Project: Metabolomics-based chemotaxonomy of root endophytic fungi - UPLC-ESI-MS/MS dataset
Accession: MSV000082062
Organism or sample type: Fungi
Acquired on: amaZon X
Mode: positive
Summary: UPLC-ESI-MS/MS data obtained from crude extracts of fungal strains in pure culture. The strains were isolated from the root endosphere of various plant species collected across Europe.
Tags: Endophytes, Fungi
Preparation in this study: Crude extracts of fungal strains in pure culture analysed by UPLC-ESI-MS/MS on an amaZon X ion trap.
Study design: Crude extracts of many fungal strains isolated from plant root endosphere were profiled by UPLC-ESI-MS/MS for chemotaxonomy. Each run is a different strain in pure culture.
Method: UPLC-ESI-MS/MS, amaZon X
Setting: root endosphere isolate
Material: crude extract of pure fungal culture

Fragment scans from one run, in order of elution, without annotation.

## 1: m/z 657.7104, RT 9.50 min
strong (>30%): 379.1784 414.1171
medium (5-30%): 183.0217 201.0998 209.0875 211.1156 224.0098 245.1398 249.0532 259.1002 262.0830 275.0994 290.0090 293.2189 295.1345 303.1085 313.2201 319.1441 321.2416 322.1990 331.1740 333.1489 351.2287 361.0826 368.1403 377.2128 380.1133 396.1136 582.1665 600.2227 616.2926 640.2265
weak (<5%): 221.0217 267.0987 280.1235 289.2726

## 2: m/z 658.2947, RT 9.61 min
strong (>30%): 361.1697 377.1682 379.1922 414.1353 640.2449
medium (5-30%): 223.0970 224.0242 245.1094 247.1292 248.1340 257.1465 262.0598 275.1198 276.1578 280.1146 293.1099 301.1498 319.1566 331.1813 332.1586 333.2279 341.1562 343.1701 351.2029 359.1383 362.2069 378.2067 380.2081 397.2018 415.1417 600.1973 601.2066 622.2067 638.2365 639.3137 641.2277

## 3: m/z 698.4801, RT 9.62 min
strong (>30%): 441.1248 452.1190 586.3468 587.3277
medium (5-30%): 269.1408 305.1428 400.1347 402.2097 417.1802 418.1857 419.2136 442.1438 453.0799 454.1034 604.1375 678.2874 679.3129 681.2407
weak (<5%): 268.0581 302.0292 330.1177 373.1961 393.2949 401.1762 420.2892 426.0825 455.1292 459.1518 510.1814 584.2717 626.1319 640.2320 648.1659 678.5070 680.1829

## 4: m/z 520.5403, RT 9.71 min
strong (>30%): 184.0530 502.3122
medium (5-30%): 503.2856 504.3396
weak (<5%): 185.0058

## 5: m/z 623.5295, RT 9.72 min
strong (>30%): 369.1202 423.1791 477.1991 495.1784 551.1642 569.2080
medium (5-30%): 303.0530 351.0758 370.1302 377.1599 405.1461 441.0980 441.3392 478.2305 491.2093 496.2490 552.2207 563.1410 570.2166 604.1530 605.3125 606.2760
weak (<5%): 212.1171 305.0843 406.2409 424.1509 479.1788 526.1970 553.2137 564.1329 571.0771 575.8656 578.2101 588.2830 589.0901 589.2756

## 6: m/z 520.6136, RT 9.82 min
strong (>30%): 184.0626 502.3080 503.2945
medium (5-30%): 504.2895

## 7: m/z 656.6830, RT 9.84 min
strong (>30%): 331.1329 377.1871 638.2579
medium (5-30%): 201.0586 224.0872 249.0052 261.1701 263.0646 273.1766 275.1954 289.1757 313.1629 315.2596 316.1570 317.1547 332.2184 333.1576 341.1484 349.1616 359.1770 360.1822 378.1868 379.2738 414.1273 584.2000 614.1505 615.2254 620.1973 621.2646 639.2610
weak (<5%): 233.0950 245.1244 260.1299 299.1254 596.2335 600.1777

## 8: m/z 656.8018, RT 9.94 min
strong (>30%): 331.1500 359.1914 377.1637
medium (5-30%): 255.0638 259.1396 260.1181 261.1558 274.1005 275.1132 298.1489 299.1577 301.1463 313.2058 317.1610 319.2493 332.1698 333.1679 341.1599 349.2113 360.0704 378.1567 620.1928 638.2652 639.2218
weak (<5%): 246.0881 248.1162 263.1153 265.1667 284.1868 287.1728 289.1147 314.2111 318.2524 342.1536 379.1536 600.1672

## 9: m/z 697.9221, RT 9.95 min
strong (>30%): 305.1201 400.1502 401.1535 417.1558 604.2249 648.1995
medium (5-30%): 306.1211 343.1675 359.1476 360.1624 361.0604 385.1766 402.1708 404.0488 418.2210 419.2398 452.1059 547.2546 560.2641 575.1923 576.1584 577.1759 587.1659 588.1567 589.1956 605.1942 606.1248 646.2020 647.1627 649.2292 650.1577 678.2075 679.2438 680.2606
weak (<5%): 371.2408 618.1821

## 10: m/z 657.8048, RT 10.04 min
strong (>30%): 379.1076 414.1293
medium (5-30%): 204.1579 218.1051 224.0979 235.1346 240.1397 245.1112 246.0773 261.0770 264.0989 274.9587 275.1718 280.0882 293.0137 295.0951 319.1646 333.2605 351.2093 361.2450 380.1923 396.2199 413.7916 415.2065 582.2283 590.0622 600.1409 640.2825
weak (<5%): 201.1544 209.0803 225.0354 262.1013 279.7919 342.1239 346.1781 639.9299

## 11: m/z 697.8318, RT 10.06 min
strong (>30%): 402.1750 648.2048 650.1940
medium (5-30%): 266.1329 267.1001 268.1065 269.1529 307.1264 345.1316 359.1605 400.2020 401.1552 403.1724 406.1788 419.1833 433.2097 452.1490 577.2634 584.3615 589.1818 592.1539 604.2059 606.1855 607.2095 649.2116 651.2469 678.1077 678.3484 680.2056 681.2307 686.6128
weak (<5%): 331.1102 404.0919 417.1807 420.1608 687.1754

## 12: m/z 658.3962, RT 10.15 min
strong (>30%): 379.1718 414.1096
medium (5-30%): 189.0561 208.1133 209.0944 224.1130 227.1578 245.1259 247.1857 260.1665 261.1078 262.1392 265.0787 275.0638 292.1893 293.0677 315.1902 321.1474 331.2418 333.2336 335.2212 337.1824 338.0677 351.1981 361.2182 377.1885 378.1795 380.1547 396.1142 415.1362 582.2127 600.3066 601.2000 638.2825 640.2416 641.1067

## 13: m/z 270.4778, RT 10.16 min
strong (>30%): 113.1155 173.0533 175.0529 199.0219 215.0552 239.3031 243.1467 253.1280
medium (5-30%): 119.0529 126.8651 134.0841 137.0864 159.1970 161.1453 165.0839 167.1446 170.9591 211.1448 225.1158 227.1567 228.9280 240.9594 255.1784
weak (<5%): 217.0795

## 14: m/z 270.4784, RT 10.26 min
strong (>30%): 184.9967 199.0978 215.0906 227.1739 229.0259 241.0311 250.3096 251.1150
medium (5-30%): 109.0214 113.0533 127.1465 135.0213 157.0841 163.1441 169.1425 206.8651 209.0538 212.1466 223.1867 225.0215 226.1339 228.1147 229.1946 233.1474 243.1463 252.1782 254.9998 255.1462

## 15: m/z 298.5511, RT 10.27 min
strong (>30%): 239.0765 255.0325 277.2098 278.2367 279.2179
medium (5-30%): 123.8696 133.1465 145.1222 149.0533 169.0843 175.0843 181.1107 183.1767 184.1676 187.1796 193.1781 201.2403 203.2091 223.1468 231.1218 233.0842 237.0531 240.0218 241.1778 247.0532 250.2093 251.1130 253.2050 260.1787 262.2278 269.1064 279.8678 280.2342 281.1265 282.0525 296.8969

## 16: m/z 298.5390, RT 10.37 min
strong (>30%): 277.1696 278.2228
medium (5-30%): 109.0223 181.1153 182.9905 189.0215 199.0205 212.1144 227.2645 229.0844 238.9589 242.1778 245.2717 250.1448 253.1467 255.1933 263.2244 264.9905 278.9309 279.2163 281.1614
weak (<5%): 161.1768 162.2056 166.1773 211.1157

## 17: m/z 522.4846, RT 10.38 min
strong (>30%): 184.0452 504.3435
medium (5-30%): 185.0442 505.3105 506.3814
weak (<5%): 485.2366 503.2592

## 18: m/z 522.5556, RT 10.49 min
strong (>30%): 504.3398
medium (5-30%): 184.0536 505.2801
weak (<5%): 439.1472 441.1309 506.3300

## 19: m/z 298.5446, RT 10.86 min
strong (>30%): 183.1149 279.1915
medium (5-30%): 158.9593 164.8111 197.0221 225.1755 255.1778 262.3029 280.2094
weak (<5%): 214.1792 270.1769 281.1936

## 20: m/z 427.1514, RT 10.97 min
strong (>30%): 407.2163 409.2412 410.2396
medium (5-30%): 123.1635 173.0685 229.0794 237.0088 251.1216 261.1520 265.1234 266.2264 267.1416 269.1315 283.0491 284.1777 285.1801 287.1348 301.1588 309.2933 311.1696 312.3051 321.2094 324.2962 325.1976 337.2061 339.2190 345.2032 353.1559 355.1404 364.2616 381.2496 383.2354 389.1384 391.3343 392.3419 408.2741

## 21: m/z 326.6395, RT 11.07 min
strong (>30%): 186.2354 307.2369
medium (5-30%): 184.2136 185.0782 187.2224 308.2486

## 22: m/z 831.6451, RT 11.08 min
strong (>30%): 419.2009 435.1778
medium (5-30%): 417.1943 420.1844 436.2001 812.3717
weak (<5%): 269.1256 375.2425 418.1632 509.1266 510.1184 637.2409 811.3926

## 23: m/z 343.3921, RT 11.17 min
strong (>30%): 215.1381 227.1421 229.1678 235.0978 269.1796 273.2128 307.2363 323.2549 325.1783
medium (5-30%): 161.0183 173.1599 185.0537 186.1851 187.1866 203.1084 213.1282 214.1582 217.1618 219.1047 221.1361 223.1008 225.1567 228.2221 230.1626 236.9978 241.2124 251.0177 255.0932 284.0694 287.1376 296.2145 301.1021 324.0497 324.2466 326.1127 327.2009

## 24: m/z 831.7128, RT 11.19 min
strong (>30%): 417.1773 419.1740 435.1493 811.3406 812.4257
medium (5-30%): 377.1721 389.1325 391.1947 418.1930 420.2142 433.1290 434.1811 436.1913 509.1520 510.1984 531.1873 574.2413 717.2800 718.3385 749.4883 783.3538 787.3627 793.3073 794.4773 796.4481 813.4077 814.4028 829.4225
weak (<5%): 269.0827 405.2326 411.1822 416.3259 467.3101 473.3347 637.3302 786.5070

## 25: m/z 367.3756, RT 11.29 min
strong (>30%): 215.1346 227.1035 267.1558 268.1815 321.2313 349.1977
medium (5-30%): 119.1178 145.0741 157.1157 159.1261 161.1017 171.1687 173.1146 187.1221 197.1377 211.0828 213.1582 223.1220 225.1653 229.1351 237.1763 251.1403 253.1449 255.1686 265.1553 269.1766 271.1662 279.2239 293.1326 307.2307 311.1724 320.1448 322.2104 325.2165 331.2453 350.2684

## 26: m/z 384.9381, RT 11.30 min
strong (>30%): 337.2247 365.1920 366.1892 367.1991
medium (5-30%): 161.0872 173.1546 187.1799 201.1409 205.0697 213.1423 215.1934 225.1722 227.1930 229.1606 231.1301 243.1460 245.1883 253.1971 255.1798 267.1792 283.1469 307.2549 309.2214 319.1625 321.2454 323.1277 325.1727 338.2375 339.2433 340.2221 347.1472 348.2289 349.2197 355.2857 368.1658
weak (<5%): 217.1210

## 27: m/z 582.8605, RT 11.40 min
strong (>30%): 546.4772 547.4321 564.4302
medium (5-30%): 548.4640 565.4203
weak (<5%): 563.4380 564.8851

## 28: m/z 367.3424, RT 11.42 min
strong (>30%): 187.1591 227.1589 228.1600 229.1850 321.2332 349.2153
medium (5-30%): 145.1423 157.0795 159.1300 171.1264 183.1392 185.1161 199.1263 201.2480 211.1327 213.1910 215.1069 225.1807 226.1080 230.1990 239.1709 241.1704 251.1764 253.1615 255.2053 265.2002 267.1539 268.1733 271.1594 279.2253 283.2214 297.1699 307.1890 311.1457 322.2647 331.2588

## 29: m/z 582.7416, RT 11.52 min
strong (>30%): 546.4625 547.4414 563.4647 564.4127
medium (5-30%): 535.4261 548.4744 565.3196
weak (<5%): 536.4446 553.4140 566.4174

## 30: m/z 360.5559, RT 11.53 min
strong (>30%): 268.2916 341.1335
medium (5-30%): 147.1076 190.2092 205.0219 229.0793 236.2533 252.0480 269.3323 272.7405 274.9829 275.1034 289.1350 298.1783 299.1048 301.1346 305.2338 314.3677 316.1325 319.1731 323.1548 333.0373 342.1539 343.1445
weak (<5%): 106.9281 203.0958 217.0729 231.2041 237.1161 259.2957 295.2477 306.2717 313.1142 331.2262 338.0854 351.1481

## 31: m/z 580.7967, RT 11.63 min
strong (>30%): 562.4668 563.4208
medium (5-30%): 534.4594 535.4563 564.3807
weak (<5%): 552.5146

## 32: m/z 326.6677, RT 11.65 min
strong (>30%): 102.0104 186.1647 187.0833 215.1156 227.0842 229.1199 244.8966 282.0528 296.2094 308.1778 310.1133
medium (5-30%): 175.0798

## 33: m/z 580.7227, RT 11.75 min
strong (>30%): 562.4435 563.4808
medium (5-30%): 301.2362 533.3799 534.5076 551.4854 552.4181 564.4625
weak (<5%): 535.4586 546.4341 561.3013

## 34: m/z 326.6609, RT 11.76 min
strong (>30%): 119.1612 133.1279 163.1144 184.1729 197.1156 201.0110 226.2094 239.1754 257.1392 269.2065 280.9639 281.2418 283.1559 289.2227 297.0219 297.3439 307.0623 307.2306 308.1624
medium (5-30%): 217.0804 236.1151 247.2717 310.0321

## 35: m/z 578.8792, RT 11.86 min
strong (>30%): 532.4480 533.4287 550.4357 551.4425
medium (5-30%): 284.2402 514.4697 516.4442 534.4813 552.4364 560.3572
weak (<5%): 310.2399 542.4398 562.4648

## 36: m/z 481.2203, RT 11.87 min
strong (>30%): 355.2084 371.1589
medium (5-30%): 353.1735 354.1595 356.2388 372.2546 461.2994 463.2435
weak (<5%): 283.2047 465.2711

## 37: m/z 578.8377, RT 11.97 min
strong (>30%): 532.4602 533.4418 550.4335 551.5182 562.4255
medium (5-30%): 302.0789 322.0818 514.5856 534.4551 542.3174 552.3976 558.4579 559.2833 560.3960 561.4100 575.3426 576.3000 577.3151
weak (<5%): 211.1167 215.2422 228.0589 242.0685 255.2524 270.0405 301.1570 362.1157 380.2224 450.1634 459.1701 514.1942 516.4674 520.1854 541.3514 543.2620 548.2091 549.3853

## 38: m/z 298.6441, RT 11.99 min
strong (>30%): 226.1785 251.1164 281.0647
medium (5-30%): 183.1151 197.0528 200.0534 200.9278 205.0758 205.9904 221.1780 223.1007 243.1775 252.0531 254.1470 255.1420 256.0533 261.1077 262.1779 268.2093 269.0529 278.9594 279.2242 280.0846 282.9297

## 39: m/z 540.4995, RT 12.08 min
strong (>30%): 161.0722 243.1365 246.1065 261.2279 522.2798
medium (5-30%): 173.1140 174.1183 177.0376 178.0422 178.9410 189.0662 205.0139 208.1771 233.2012 236.0109 238.0691 244.1344 248.0374 259.1654 262.1177 264.0421 325.2278 391.2558 401.1560 409.2386 421.2400 449.2748 451.2422 462.2118 465.1079 475.4072 476.2323 479.3235 490.2624 494.3897 509.2709

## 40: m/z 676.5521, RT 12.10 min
strong (>30%): 336.1357 350.1759 549.2776 563.2476
medium (5-30%): 218.1069 232.0876 337.1718 351.2056 354.1451 368.2009 449.2482 463.2583 464.2257 550.2903 564.2612 565.2642 658.4163
weak (<5%): 236.2014 250.1434
